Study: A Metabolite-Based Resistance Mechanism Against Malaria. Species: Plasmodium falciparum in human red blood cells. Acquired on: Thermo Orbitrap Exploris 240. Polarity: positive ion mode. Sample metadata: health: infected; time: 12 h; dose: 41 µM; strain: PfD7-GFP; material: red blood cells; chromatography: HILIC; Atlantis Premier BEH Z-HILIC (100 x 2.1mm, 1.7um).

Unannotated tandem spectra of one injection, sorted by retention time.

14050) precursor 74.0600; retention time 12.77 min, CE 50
74.0603 7
46.0651 100

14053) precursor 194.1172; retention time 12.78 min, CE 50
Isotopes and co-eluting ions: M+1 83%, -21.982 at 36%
194.1168 51
135.0439 100
107.0492 18
58.0653 27

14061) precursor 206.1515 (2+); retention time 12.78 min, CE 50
228.4183 40
206.1526 100
204.1375 36
160.1095 37
147.6594 33
104.5738 38
89.6128 32
64.2312 32
58.0650 56
54.0088 37
53.5545 29

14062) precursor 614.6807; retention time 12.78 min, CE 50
245.0780 55
190.8471 51
188.9889 49
129.1026 66
86.0975 64
84.0809 100
72.0812 94
70.0653 75

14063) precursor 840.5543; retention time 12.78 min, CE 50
4801.8804 100
2374.1970 80
2344.2527 80

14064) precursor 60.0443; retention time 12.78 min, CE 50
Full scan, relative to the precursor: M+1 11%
60.0443 100
43.0178 35
42.0338 2

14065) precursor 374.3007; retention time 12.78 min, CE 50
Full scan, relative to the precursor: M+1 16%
262.9033 94
199.0422 100
68.0258 78

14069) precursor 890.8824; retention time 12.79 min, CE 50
820.4725 48
767.4432 100
654.3514 77

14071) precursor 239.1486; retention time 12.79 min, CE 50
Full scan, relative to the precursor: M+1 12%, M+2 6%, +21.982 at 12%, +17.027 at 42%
188.9640 24
89.0598 100
70.0650 27

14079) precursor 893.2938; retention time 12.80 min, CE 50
767.4453 100

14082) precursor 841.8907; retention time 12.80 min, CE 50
597.7112 100

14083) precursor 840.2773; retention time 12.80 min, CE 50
320.3618 40
263.7736 39
133.1139 42
110.0713 100
108.9990 46

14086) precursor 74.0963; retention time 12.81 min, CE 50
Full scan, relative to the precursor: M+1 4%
74.0964 100
46.0651 11

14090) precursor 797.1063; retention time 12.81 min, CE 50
3786.1851 76
797.0525 100

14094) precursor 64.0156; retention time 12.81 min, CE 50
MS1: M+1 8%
62.2939 97
61.3978 86
59.3195 84
56.8170 87
53.5659 91
51.0107 90
49.8347 91
48.6815 92
46.4710 94
46.0528 87
45.7405 83
45.5530 100
45.4640 83
44.0707 85
43.8828 82
43.7295 91
43.0147 91
41.5131 83
40.9724 86
40.1186 88
40.1161 89

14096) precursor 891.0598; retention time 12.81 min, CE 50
767.4425 100
654.3569 64
627.3283 49

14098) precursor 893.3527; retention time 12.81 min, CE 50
380.6718 9
195.9547 8
195.8667 9
129.1027 23
122.0706 8
120.0812 24
110.0712 100
98.9556 8

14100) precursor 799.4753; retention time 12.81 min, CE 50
691.8156 97
587.3883 100
574.9326 86

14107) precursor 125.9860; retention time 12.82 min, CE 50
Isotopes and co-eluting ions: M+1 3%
108.0448 100
88.5099 73
77.6080 59
74.7937 56
59.0273 53

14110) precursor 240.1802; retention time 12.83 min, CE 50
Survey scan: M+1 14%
199.6436 97
83.9173 99
62.0720 100

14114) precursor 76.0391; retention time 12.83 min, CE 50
57.4391 91
48.1148 100
45.8513 93
43.0862 98

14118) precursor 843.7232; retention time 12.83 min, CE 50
660.5787 100

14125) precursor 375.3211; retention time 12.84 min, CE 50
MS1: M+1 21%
355.9472 90
339.3953 100
267.8837 96
203.1721 98

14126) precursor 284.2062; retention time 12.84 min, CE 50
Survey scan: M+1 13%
281.9985 100
258.3115 81
248.1990 77
84.0015 83

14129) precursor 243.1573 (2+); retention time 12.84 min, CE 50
155.9185 55
102.0550 77
84.0809 100
84.0446 77

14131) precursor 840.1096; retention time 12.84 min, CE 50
561.8236 92
362.0195 100
287.3726 87

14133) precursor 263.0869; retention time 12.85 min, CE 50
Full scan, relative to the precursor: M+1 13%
185.0164 89
183.4350 80
140.8294 81
124.5213 100
102.2337 86
94.6232 94
79.5702 85
67.5455 75
59.8569 77

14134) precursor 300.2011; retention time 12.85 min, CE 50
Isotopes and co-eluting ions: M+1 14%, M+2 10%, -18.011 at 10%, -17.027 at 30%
228.4248 100
174.2721 69
139.8833 67
90.2604 60

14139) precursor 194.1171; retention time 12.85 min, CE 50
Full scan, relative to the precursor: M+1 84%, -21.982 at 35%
194.1170 60
135.0439 100
107.0495 23
58.0652 27

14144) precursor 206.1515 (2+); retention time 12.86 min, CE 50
278.7278 37
206.1524 100
110.3210 42
73.0330 40
58.0651 41
57.1828 37

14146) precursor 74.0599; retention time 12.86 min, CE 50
74.0603 6
46.0651 100

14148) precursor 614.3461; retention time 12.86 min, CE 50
129.1029 62
114.0181 67
86.0966 91
84.0806 66
78.0038 61
72.0809 100
68.8962 56

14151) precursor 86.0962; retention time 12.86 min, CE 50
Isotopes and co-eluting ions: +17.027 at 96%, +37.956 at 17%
86.0961 100
67.4519 18

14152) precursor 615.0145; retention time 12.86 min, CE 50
368.3510 55
129.1018 60
84.0810 63
72.0808 93
70.0652 100

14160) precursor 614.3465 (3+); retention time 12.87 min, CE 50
1021.5352 100
636.9413 98
568.4495 87
428.6016 94
306.0575 89
267.4737 86

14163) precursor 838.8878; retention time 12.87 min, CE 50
536.0706 100
227.8984 86
209.8946 92
196.2279 83

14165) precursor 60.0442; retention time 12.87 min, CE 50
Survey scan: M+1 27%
60.0443 100
43.0178 34
42.0338 2

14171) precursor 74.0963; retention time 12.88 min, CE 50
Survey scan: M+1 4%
74.0963 100
46.0650 11

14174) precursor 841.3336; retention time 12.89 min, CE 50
810.0953 60
654.3574 100
622.5983 63

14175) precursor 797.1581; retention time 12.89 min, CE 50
726.1805 100

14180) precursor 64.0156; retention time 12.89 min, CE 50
58.4867 93
48.9610 100
48.1349 96
47.0439 80
44.1069 80

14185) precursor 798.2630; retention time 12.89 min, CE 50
373.0814 47
110.0712 100
101.4456 51
94.2099 42
84.0807 58

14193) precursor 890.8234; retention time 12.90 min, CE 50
767.4497 100
561.6180 75

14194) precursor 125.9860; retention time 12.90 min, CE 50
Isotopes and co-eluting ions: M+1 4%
108.0446 100
84.9598 56
81.9837 45
42.0429 47

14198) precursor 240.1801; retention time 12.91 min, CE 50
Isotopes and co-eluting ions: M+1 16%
228.4200 89
208.2915 92
185.0351 100
116.5084 94
99.8804 92

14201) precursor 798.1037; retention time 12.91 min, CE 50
673.2269 40
390.6770 37
317.1422 38
233.1326 35
120.0812 72
110.0712 100
86.0962 49
84.0809 75

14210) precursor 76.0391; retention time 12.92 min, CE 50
76.0391 100
72.7379 79
48.0226 82

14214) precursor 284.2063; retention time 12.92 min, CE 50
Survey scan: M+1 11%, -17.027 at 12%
273.2644 93
207.7398 100
156.7789 92
119.5329 99
94.8702 94
86.6049 82
68.2216 87
62.2839 90
57.4035 93
55.4785 82

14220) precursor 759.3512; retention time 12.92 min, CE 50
382.2186 33
110.0713 100
97.2816 31
84.0806 79

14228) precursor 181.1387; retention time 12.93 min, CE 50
181.1394 25
168.1392 6
164.1128 7
135.1138 16
121.0874 20
94.8924 7
74.0785 100
61.0589 42

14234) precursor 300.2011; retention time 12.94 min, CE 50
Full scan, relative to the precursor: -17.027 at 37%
228.4297 100
209.5137 76
148.4059 73
138.7010 67
129.0236 74
53.7063 77
